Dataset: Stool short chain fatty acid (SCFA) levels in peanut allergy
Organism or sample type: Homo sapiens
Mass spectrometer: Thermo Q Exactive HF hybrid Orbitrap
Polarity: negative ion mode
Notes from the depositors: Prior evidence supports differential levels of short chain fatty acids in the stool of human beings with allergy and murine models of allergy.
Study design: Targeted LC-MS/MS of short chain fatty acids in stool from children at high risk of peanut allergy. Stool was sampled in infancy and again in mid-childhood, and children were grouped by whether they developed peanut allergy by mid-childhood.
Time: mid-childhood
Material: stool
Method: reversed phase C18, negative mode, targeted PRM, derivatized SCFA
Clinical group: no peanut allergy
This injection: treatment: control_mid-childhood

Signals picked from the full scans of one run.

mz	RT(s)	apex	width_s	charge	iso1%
250.1453	590	8.8e3	21	-	-
185.0027	590	8.4e3	27	-	-
174.9145	590	6.6e3	5	-	-
242.9898	590	6.4e3	3	-	-
427.0217	590	6.1e3	4	-	-
367.0242	590	5.9e3	2	-	-
273.9189	590	9.9e3	63	-	-
345.0386	590	8.3e3	42	-	-
345.0186	590	7.0e3	5	-	-
329.0074	590	7.0e3	2	-	-
322.8875	590	6.4e3	3	-	-
233.9470	590	6.1e3	3	-	-
466.9980	590	6.1e3	5	-	-
234.1583	590	6.0e3	9	-	-
209.9189	590	5.9e3	3	-	-
171.0657	590	6.3e3	6	-	-
411.0107	590	7.9e3	59	-	-
197.0029	590	6.6e3	3	-	-
436.8779	590	6.3e3	3	-	-
461.0076	590	5.7e3	1	-	-
385.0911	591	2.7e4	3	-	-
235.9910	591	1.3e4	4	-	-
199.0018	591	7.4e3	3	-	-
314.8746	591	5.6e3	2	-	-
366.9789	591	1.2e4	2	-	-
170.9869	591	1.0e4	6	-	-
383.0518	591	7.3e3	3	-	-
299.1493	591	7.3e3	2	-	-
393.0201	591	6.9e3	13	-	-
443.0169	591	6.7e3	3	-	-
316.0944	591	6.4e3	1	-	-
273.0010	591	1.3e4	11	-	-
197.0605	591	1.1e4	3	-	-
254.8925	591	7.1e3	10	-	-
375.0092	591	5.9e3	5	-	-
443.8663	591	5.9e3	5	-	-
435.0285	591	5.5e3	1	-	-
216.9929	592	1.1e4	49	-	-
174.9977	592	9.2e3	3	-	-
282.9541	592	7.3e3	19	-	-
368.9775	592	9.7e3	2	-	-
338.0766	592	8.7e3	2	-	-
271.0865	592	8.4e3	2	-	-
375.0293	592	6.0e3	3	-	-
230.9882	592	7.8e3	6	-	-
174.9259	592	7.4e3	6	-	-
299.0529	592	6.9e3	4	-	-
359.9990	592	6.2e3	3	-	-
499.1986	592	1.3e4	2	-	-
170.9867	592	1.0e4	1	-	-
449.2765	592	6.2e3	2	-	-
286.9927	592	6.1e3	3	-	-
392.0053	593	7.9e3	20	-	-
199.0010	593	7.2e3	2	-	-
318.8755	593	6.8e3	7	-	-
209.9188	593	6.1e3	1	-	-
235.9905	593	1.4e4	3	-	-
242.9898	593	6.5e3	4	-	-
187.8733	593	6.2e3	2	-	-
161.9130	593	6.2e3	6	-	-
425.0263	593	6.0e3	4	-	-
197.0757	593	1.3e4	3	-	-
242.8749	593	6.5e3	6	-	-
184.8955	593	6.7e3	5	-	-
274.9929	593	6.0e3	6	-	-
453.0195	594	6.0e3	3	-	-
399.0268	594	9.4e3	44	-	-
174.9978	594	8.5e3	3	-	-
330.8998	594	7.8e3	9	-	-
286.9765	594	7.1e3	5	-	-
168.0296	594	6.3e3	1	-	-
234.9344	594	6.2e3	4	-	-
362.9418	594	6.1e3	2	-	-
200.9193	594	5.8e3	2	-	-
228.9086	594	5.7e3	6	-	-
174.9146	594	6.7e3	2	-	-
154.9275	594	6.6e3	6	-	-
164.0460	594	6.2e3	2	-	-
310.1243	595	1.6e4	3	-	-
264.1186	595	1.6e4	3	-	-
254.9901	595	7.8e3	20	-	-
245.0050	595	7.4e3	3	-	-
227.9669	595	6.1e3	3	-	-
212.9960	595	7.7e3	8	-	-
308.1258	595	1.3e4	3	-	-
356.8312	595	7.6e3	8	-	-
435.0082	595	7.5e3	4	-	-
375.8786	595	6.0e3	4	-	-
291.0275	596	6.0e3	3	-	-
301.1563	596	2.5e4	2	-	-
233.9469	596	7.7e3	4	-	-
375.2396	596	7.5e3	2	-	-
329.0075	596	7.0e3	4	-	-
219.0085	596	7.0e3	3	-	-
439.0036	596	6.5e3	7	-	-
425.0263	596	6.4e3	5	-	-
219.9500	596	6.0e3	5	-	-
185.0274	596	8.8e3	16	-	-
214.9937	596	7.5e3	6	-	-
431.0329	596	6.7e3	10	-	-
339.0289	597	1.8e4	58	-	-
170.9867	597	1.1e4	5	-	-
174.9976	597	7.0e3	3	-	-
180.8992	597	7.1e3	14	-	-
265.0309	597	6.9e3	4	-	-
154.8978	597	6.3e3	3	-	-
367.0404	597	7.1e3	9	-	-
427.0417	597	8.9e3	28	-	-
374.0145	597	7.1e3	15	-	-
483.0095	597	5.6e3	3	-	-
226.9180	597	5.5e3	3	-	-
282.9542	598	9.3e3	4	-	-
365.0449	598	8.1e3	8	-	-
235.9901	598	1.4e4	14	-	-
203.0135	598	8.7e3	7	-	-
166.0139	598	7.5e3	11	-	-
154.9180	598	6.8e3	1	-	-
298.8879	598	6.0e3	6	-	-
249.9641	598	5.9e3	2	-	-
304.9155	598	8.0e3	18	-	-
322.8873	598	5.5e3	2	-	-
342.8219	598	2.3e4	3	-	-
352.9885	598	7.8e3	9	-	-
405.0010	598	7.7e3	4	-	-
394.9765	598	7.1e3	3	-	-
388.9864	598	6.1e3	2	-	-
303.2183	599	1.1e4	3	-	-
164.9282	599	9.5e3	7	-	-
209.9188	599	7.2e3	5	-	-
356.9798	599	6.7e3	5	-	-
242.9898	599	5.9e3	3	-	-
307.0876	599	1.2e4	3	-	-
174.9145	599	6.5e3	3	-	-
338.8263	599	2.5e4	4	-	-
353.0933	599	1.1e4	3	-	-
262.9956	599	1.1e4	19	-	-
251.0316	599	9.7e3	42	-	-
329.0075	599	7.7e3	4	-	-
344.9961	599	7.0e3	4	-	-
219.0450	599	6.7e3	4	-	-
180.8992	599	5.8e3	1	-	-
280.9832	600	2.3e4	6	-	-
251.0929	600	9.7e3	10	-	-
200.9193	600	6.6e3	2	-	-
230.9887	600	5.6e3	4	-	-
203.8443	600	9.0e3	5	-	-
176.9516	600	7.3e3	12	-	-
216.0131	600	6.0e3	2	-	-
365.1410	600	7.6e3	9	-	-
302.8996	600	7.4e3	33	-	-
250.1452	600	8.1e3	9	-	-
377.0246	600	6.8e3	3	-	-
282.9542	600	6.4e3	2	-	-
248.0802	601	7.5e3	6	-	-
302.9917	601	7.0e3	7	-	-
189.9546	601	7.0e3	4	-	-
299.0529	601	6.4e3	3	-	-
219.8626	601	5.8e3	4	-	-
443.8661	601	5.6e3	2	-	-
443.0168	601	7.6e3	15	-	-
236.9793	601	6.8e3	3	-	-
174.9972	601	6.8e3	3	-	-
443.1694	601	2.2e4	3	-	-
221.9029	601	8.5e3	35	-	-
277.0114	601	7.3e3	5	-	-
306.9991	602	1.3e4	45	-	-
170.9868	602	9.0e3	3	-	-
197.0029	602	8.2e3	4	-	-
305.0032	602	7.5e3	2	-	-
291.0277	602	6.7e3	3	-	-
199.0011	602	6.7e3	4	-	-
329.0436	602	5.7e3	4	-	-
285.1266	602	8.3e3	3	-	-
316.9870	602	7.8e3	14	-	-
209.9188	602	6.6e3	2	-	-
289.0084	602	6.2e3	2	-	-
322.9982	602	2.4e4	12	-	-
452.0916	602	8.6e3	2	-	-
213.1040	602	7.6e3	9	-	-
219.8454	602	7.5e3	7	-	-
261.0168	602	5.7e3	3	-	-
450.0945	603	2.8e4	3	-	-
242.8749	603	7.8e3	5	-	-
242.9898	603	6.9e3	5	-	-
210.0962	603	2.8e4	5	-	-
484.2211	603	2.4e4	2	-	-
438.2156	603	1.2e4	2	-	-
382.9953	603	8.1e3	11	-	-
429.0012	603	7.6e3	6	-	-
299.1494	603	7.5e3	13	-	-
234.9343	603	5.8e3	7	-	-
256.1022	603	7.5e3	4	-	-
228.9637	603	7.3e3	4	-	-
314.8746	603	7.0e3	3	-	-
426.1178	603	2.2e4	3	-	-
212.9975	603	7.6e3	11	-	-
174.9977	603	6.8e3	3	-	-
424.0117	603	6.6e3	5	-	-
245.0050	603	6.4e3	4	-	-
199.0008	603	6.1e3	4	-	-
